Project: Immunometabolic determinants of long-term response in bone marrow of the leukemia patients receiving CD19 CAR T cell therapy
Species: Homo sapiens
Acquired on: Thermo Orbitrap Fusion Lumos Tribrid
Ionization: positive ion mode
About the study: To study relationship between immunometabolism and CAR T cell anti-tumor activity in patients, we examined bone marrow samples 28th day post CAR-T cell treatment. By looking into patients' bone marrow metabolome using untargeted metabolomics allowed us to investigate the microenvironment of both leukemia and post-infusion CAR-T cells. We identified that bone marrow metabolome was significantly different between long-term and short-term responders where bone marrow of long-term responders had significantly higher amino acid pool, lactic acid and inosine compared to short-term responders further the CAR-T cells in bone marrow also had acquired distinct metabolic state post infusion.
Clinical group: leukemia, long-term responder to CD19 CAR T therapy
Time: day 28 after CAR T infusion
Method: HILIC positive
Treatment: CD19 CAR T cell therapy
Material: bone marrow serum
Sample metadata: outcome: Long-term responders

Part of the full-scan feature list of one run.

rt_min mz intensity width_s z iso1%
2.32 102.128 1.5e6 3 - -
2.32 90.537 2.9e5 15 - -
2.32 254.059 2.5e5 12 - -
2.32 90.539 2.1e5 19 - -
2.32 157.061 2.0e5 21 - -
2.33 170.071 1.1e6 42 - -
2.33 261.103 6.5e5 13 - -
2.33 116.071 4.7e5 14 - -
2.33 212.165 2.5e5 45 - -
2.33 254.108 1.7e5 26 - -
2.34 104.107 6.3e5 7 - -
2.34 400.378 3.4e5 5 1 27
2.34 162.055 2.9e5 44 - -
2.34 248.010 2.5e5 14 - -
2.34 286.098 2.2e5 49 - -
2.34 211.169 1.7e5 41 - -
2.34 382.214 1.7e5 14 - -
2.34 272.027 1.7e5 6 - -
2.34 357.261 1.5e5 6 - -
2.35 290.031 1.6e6 13 - -
2.35 378.146 3.1e5 10 - -
2.35 156.138 3.0e5 65 - -
2.36 137.079 2.1e5 10 - -
2.37 178.287 5.9e5 6 - -
2.37 261.131 2.6e5 16 - -
2.38 350.158 4.1e5 64 - -
2.39 271.025 8.6e5 15 - -
2.39 229.999 5.0e5 13 - -
2.39 130.159 4.0e5 26 - -
2.39 276.196 3.1e5 11 - -
2.39 372.347 2.2e5 10 - -
2.39 211.004 2.0e5 14 - -
2.39 272.258 1.9e5 9 - -
2.39 348.135 1.8e5 22 - -
2.40 168.982 2.4e5 44 - -
2.40 214.180 1.6e5 39 - -
2.41 165.983 2.1e5 42 - -
2.41 264.147 1.6e5 3 - -
2.42 219.090 2.1e5 23 - -
2.42 270.243 1.6e5 27 - -
